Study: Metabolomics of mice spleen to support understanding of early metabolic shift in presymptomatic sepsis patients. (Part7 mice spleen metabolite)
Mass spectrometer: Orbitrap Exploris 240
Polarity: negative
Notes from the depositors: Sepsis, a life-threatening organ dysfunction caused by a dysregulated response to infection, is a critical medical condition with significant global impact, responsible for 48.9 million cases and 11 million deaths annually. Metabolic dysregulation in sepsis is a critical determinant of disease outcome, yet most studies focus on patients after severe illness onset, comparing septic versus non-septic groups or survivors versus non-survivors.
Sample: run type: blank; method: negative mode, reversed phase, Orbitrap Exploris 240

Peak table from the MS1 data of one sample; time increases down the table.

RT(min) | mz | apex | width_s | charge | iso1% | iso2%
8.27 | 436.132 | 3.9e4 | 43 | - | - | -
8.27 | 766.695 | 3.5e4 | 13 | - | - | -
8.27 | 134.988 | 3.3e4 | 28 | - | - | -
8.27 | 136.906 | 3.1e4 | 16 | - | - | -
8.27 | 330.827 | 2.6e4 | 7 | - | - | -
8.27 | 204.974 | 2.6e4 | 7 | - | - | -
8.27 | 203.074 | 2.6e4 | 17 | - | - | -
8.28 | 660.824 | 5.0e4 | 60 | - | - | -
8.28 | 159.887 | 3.0e4 | 4 | - | - | -
8.28 | 276.896 | 2.4e4 | 5 | - | - | -
8.29 | 325.833 | 6.2e4 | 22 | - | - | -
8.29 | 187.889 | 6.0e4 | 51 | - | - | -
8.29 | 541.824 | 3.9e4 | 28 | - | - | -
8.29 | 314.848 | 3.4e4 | 9 | - | - | -
8.29 | 131.944 | 2.7e4 | 3 | - | - | -
8.30 | 756.741 | 3.8e4 | 8 | - | - | -
8.30 | 394.817 | 3.6e4 | 32 | - | - | -
8.30 | 860.677 | 2.8e4 | 8 | - | - | -
8.30 | 320.834 | 2.8e4 | 7 | - | - | -
8.30 | 468.817 | 2.4e4 | 6 | - | - | -
8.32 | 556.720 | 4.5e4 | 37 | - | - | -
8.32 | 403.850 | 3.0e4 | 4 | - | - | -
8.32 | 344.864 | 2.7e4 | 7 | - | - | -
8.33 | 125.899 | 7.7e4 | 62 | - | - | -
8.33 | 310.857 | 5.9e4 | 56 | - | - | -
8.33 | 266.896 | 3.6e4 | 11 | - | - | -
8.33 | 121.923 | 3.2e4 | 21 | - | - | -
8.33 | 201.911 | 2.8e4 | 4 | - | - | -
8.33 | 666.841 | 2.5e4 | 10 | - | - | -
8.33 | 398.887 | 2.5e4 | 5 | - | - | -
8.34 | 102.934 | 8.0e4 | 6 | - | - | -
8.34 | 601.762 | 6.8e4 | 79 | - | - | -
8.34 | 189.858 | 6.3e4 | 62 | - | - | -
8.34 | 235.858 | 6.0e4 | 26 | - | - | -
8.34 | 327.831 | 5.1e4 | 46 | - | - | -
8.34 | 556.817 | 3.9e4 | 34 | - | - | -
8.34 | 480.793 | 2.7e4 | 7 | - | - | -
8.34 | 256.921 | 2.5e4 | 13 | - | - | -
8.35 | 270.971 | 4.0e4 | 36 | - | - | -
8.35 | 87.925 | 3.9e4 | 55 | - | - | -
8.35 | 216.870 | 3.1e4 | 12 | - | - | -
8.35 | 406.862 | 3.1e4 | 13 | - | - | -
8.35 | 466.796 | 2.7e4 | 9 | - | - | -
8.36 | 241.914 | 5.9e4 | 9 | - | - | -
8.36 | 228.908 | 5.8e4 | 43 | - | - | -
8.36 | 183.856 | 5.7e4 | 10 | - | - | -
8.36 | 184.856 | 5.2e4 | 39 | - | - | -
8.36 | 174.926 | 5.2e4 | 26 | - | - | -
8.36 | 147.947 | 4.9e4 | 28 | - | - | -
8.36 | 198.932 | 4.4e4 | 36 | - | - | -
8.36 | 171.947 | 4.3e4 | 7 | - | - | -
8.36 | 143.932 | 3.8e4 | 60 | - | - | -
8.36 | 494.815 | 3.8e4 | 7 | - | - | -
8.36 | 410.812 | 3.8e4 | 21 | - | - | -
8.36 | 146.884 | 3.5e4 | 24 | - | - | -
8.36 | 519.779 | 3.1e4 | 15 | - | - | -
8.36 | 174.952 | 2.5e4 | 11 | - | - | -
8.36 | 178.961 | 2.5e4 | 7 | - | - | -
8.36 | 328.891 | 2.4e4 | 4 | - | - | -
8.37 | 792.690 | 9.9e4 | 72 | - | - | -
8.37 | 102.934 | 7.1e4 | 6 | - | - | -
8.37 | 281.902 | 6.6e4 | 18 | - | - | -
8.37 | 353.849 | 6.2e4 | 55 | - | - | -
8.37 | 219.845 | 4.9e4 | 43 | - | - | -
8.37 | 175.962 | 4.5e4 | 39 | - | - | -
8.37 | 624.707 | 4.2e4 | 45 | - | - | -
8.37 | 611.718 | 3.7e4 | 7 | - | - | -
8.37 | 343.893 | 3.6e4 | 18 | - | - | -
8.37 | 515.823 | 3.2e4 | 22 | - | - | -
8.37 | 285.853 | 2.9e4 | 6 | - | - | -
8.37 | 260.902 | 2.9e4 | 6 | - | - | -
8.37 | 147.935 | 2.6e4 | 10 | - | - | -
8.37 | 402.851 | 2.3e4 | 9 | - | - | -
8.37 | 218.952 | 2.3e4 | 7 | - | - | -
8.38 | 673.742 | 3.5e4 | 10 | - | - | -
8.38 | 405.849 | 3.1e4 | 5 | - | - | -
8.38 | 209.929 | 2.5e4 | 5 | - | - | -
8.39 | 229.874 | 9.0e4 | 64 | - | - | -
8.39 | 178.911 | 8.7e4 | 55 | - | - | -
8.39 | 223.901 | 8.5e4 | 3 | - | - | -
8.39 | 93.909 | 5.4e4 | 43 | - | - | -
8.39 | 233.890 | 4.0e4 | 46 | - | - | -
8.39 | 346.864 | 3.9e4 | 51 | - | - | -
8.39 | 271.874 | 3.0e4 | 3 | - | - | -
8.39 | 288.936 | 2.9e4 | 7 | - | - | -
8.39 | 305.910 | 2.8e4 | 4 | - | - | -
8.39 | 306.908 | 2.5e4 | 5 | - | - | -
8.39 | 388.890 | 2.3e4 | 7 | - | - | -
8.40 | 602.792 | 9.7e4 | 51 | - | - | -
8.40 | 754.740 | 6.5e4 | 14 | - | - | -
8.40 | 548.798 | 5.5e4 | 45 | - | - | -
8.40 | 520.910 | 3.2e4 | 21 | - | - | -
8.40 | 337.876 | 2.6e4 | 3 | - | - | -
8.41 | 321.872 | 3.4e4 | 23 | - | - | -
8.41 | 348.839 | 3.3e4 | 12 | - | - | -
8.41 | 262.888 | 2.4e4 | 18 | - | - | -
8.43 | 180.906 | 8.0e4 | 49 | - | - | -
8.43 | 437.221 | 4.7e4 | 3 | - | - | -
8.43 | 327.906 | 3.8e4 | 26 | - | - | -
8.43 | 264.889 | 3.6e4 | 13 | - | - | -
8.43 | 538.826 | 3.4e4 | 30 | - | - | -
8.43 | 159.008 | 3.4e4 | 15 | - | - | -
8.43 | 793.690 | 3.3e4 | 9 | - | - | -
8.43 | 324.908 | 3.1e4 | 16 | - | - | -
8.43 | 262.858 | 2.9e4 | 12 | - | - | -
8.44 | 286.051 | 7.0e4 | 3 | - | - | -
8.44 | 156.895 | 6.7e4 | 52 | - | - | -
8.44 | 192.890 | 4.3e4 | 49 | - | - | -
8.44 | 294.880 | 4.2e4 | 41 | - | - | -
8.44 | 295.882 | 3.9e4 | 48 | - | - | -
8.44 | 136.984 | 3.6e4 | 35 | - | - | -
8.44 | 204.897 | 3.5e4 | 14 | - | - | -
8.44 | 202.929 | 2.9e4 | 20 | - | - | -
8.45 | 538.801 | 3.3e4 | 4 | - | - | -
8.45 | 493.819 | 2.7e4 | 9 | - | - | -
8.46 | 102.957 | 3.7e4 | 12 | - | - | -
8.46 | 274.960 | 3.6e4 | 28 | - | - | -
8.46 | 766.693 | 2.9e4 | 3 | - | - | -
8.46 | 860.677 | 2.4e4 | 8 | - | - | -
8.46 | 290.890 | 2.4e4 | 5 | - | - | -
8.46 | 306.859 | 2.4e4 | 16 | - | - | -
8.47 | 175.910 | 8.5e4 | 49 | - | - | -
8.47 | 582.881 | 3.9e4 | 48 | - | - | -
8.47 | 171.947 | 3.4e4 | 5 | - | - | -
8.47 | 276.896 | 3.4e4 | 11 | - | - | -
8.47 | 186.114 | 3.2e4 | 16 | - | - | -
8.47 | 203.074 | 2.6e4 | 4 | - | - | -
8.47 | 206.966 | 2.5e4 | 10 | - | - | -
8.47 | 130.939 | 2.5e4 | 12 | - | - | -
8.48 | 299.234 | 9.8e4 | 3 | - | - | -
8.48 | 219.951 | 8.8e4 | 5 | - | - | -
8.48 | 226.900 | 7.8e4 | 55 | - | - | -
8.48 | 102.933 | 5.8e4 | 5 | - | - | -
8.48 | 263.866 | 3.9e4 | 13 | - | - | -
8.48 | 158.893 | 3.5e4 | 24 | - | - | -
8.48 | 320.834 | 2.9e4 | 12 | - | - | -
8.49 | 162.893 | 9.3e4 | 55 | - | - | -
8.49 | 470.838 | 7.7e4 | 51 | - | - | -
8.49 | 324.835 | 4.8e4 | 43 | - | - | -
8.49 | 158.939 | 4.4e4 | 28 | - | - | -
8.49 | 358.841 | 4.1e4 | 80 | - | - | -
8.49 | 126.874 | 3.9e4 | 28 | - | - | -
8.49 | 186.934 | 3.7e4 | 54 | - | - | -
8.49 | 679.705 | 3.2e4 | 9 | - | - | -
8.49 | 451.808 | 2.8e4 | 20 | - | - | -
8.49 | 404.955 | 2.3e4 | 7 | - | - | -
8.49 | 388.890 | 2.2e4 | 3 | - | - | -
8.50 | 293.885 | 9.6e4 | 39 | - | - | -
8.50 | 375.843 | 6.3e4 | 24 | - | - | -
8.50 | 387.287 | 6.0e4 | 3 | - | - | -
8.50 | 624.754 | 4.3e4 | 72 | - | - | -
8.50 | 223.951 | 3.2e4 | 27 | - | - | -
8.50 | 342.825 | 3.1e4 | 5 | - | - | -
8.50 | 318.872 | 2.8e4 | 14 | - | - | -
8.50 | 403.850 | 2.7e4 | 11 | - | - | -
8.50 | 357.922 | 2.6e4 | 7 | - | - | -
8.50 | 191.946 | 2.5e4 | 7 | - | - | -
8.51 | 134.895 | 9.2e4 | 7 | - | - | -
8.51 | 233.861 | 8.4e4 | 59 | - | - | -
8.51 | 216.864 | 7.6e4 | 49 | - | - | -
8.51 | 191.860 | 7.2e4 | 27 | - | - | -
8.51 | 184.890 | 6.2e4 | 28 | - | - | -
8.51 | 269.877 | 4.9e4 | 30 | - | - | -
8.51 | 209.919 | 2.9e4 | 3 | - | - | -
8.51 | 305.870 | 2.8e4 | 33 | - | - | -
8.51 | 162.934 | 2.3e4 | 11 | - | - | -
8.52 | 245.887 | 6.8e4 | 59 | - | - | -
8.52 | 302.912 | 5.8e4 | 53 | - | - | -
8.52 | 615.041 | 5.3e4 | 3 | - | - | -
8.52 | 105.017 | 3.4e4 | 7 | - | - | -
8.52 | 756.741 | 2.7e4 | 7 | - | - | -
8.52 | 232.840 | 2.6e4 | 6 | - | - | -
8.52 | 94.917 | 2.4e4 | 7 | - | - | -
8.52 | 266.897 | 2.3e4 | 3 | - | - | -
8.52 | 644.849 | 2.2e4 | 7 | - | - | -
8.55 | 102.933 | 7.6e4 | 6 | - | - | -
8.55 | 242.887 | 7.2e4 | 51 | - | - | -
8.55 | 738.767 | 4.4e4 | 52 | - | - | -
8.55 | 238.858 | 4.4e4 | 23 | - | - | -
8.55 | 541.824 | 3.2e4 | 5 | - | - | -
8.55 | 673.742 | 2.8e4 | 5 | - | - | -
8.55 | 265.877 | 2.4e4 | 8 | - | - | -
8.56 | 114.918 | 9.7e4 | 48 | - | - | -
8.56 | 219.951 | 7.9e4 | 3 | - | - | -
8.56 | 161.894 | 5.8e4 | 51 | - | - | -
8.56 | 222.901 | 4.8e4 | 49 | - | - | -
8.56 | 104.929 | 4.4e4 | 24 | - | - | -
8.56 | 647.047 | 3.5e4 | 7 | - | - | -
8.56 | 176.949 | 3.4e4 | 13 | - | - | -
8.56 | 539.825 | 3.1e4 | 7 | - | - | -
8.56 | 538.801 | 2.6e4 | 10 | - | - | -
8.56 | 518.831 | 2.3e4 | 4 | - | - | -
8.57 | 207.976 | 6.1e4 | 36 | - | - | -
8.57 | 622.761 | 5.8e4 | 70 | - | - | -
8.57 | 433.128 | 5.7e4 | 8 | - | - | -
8.57 | 511.071 | 4.8e4 | 3 | - | - | -
8.57 | 251.938 | 3.5e4 | 22 | - | - | -
8.57 | 136.906 | 3.2e4 | 24 | - | - | -
8.57 | 477.778 | 2.2e4 | 11 | - | - | -
8.58 | 204.897 | 3.8e4 | 8 | - | - | -
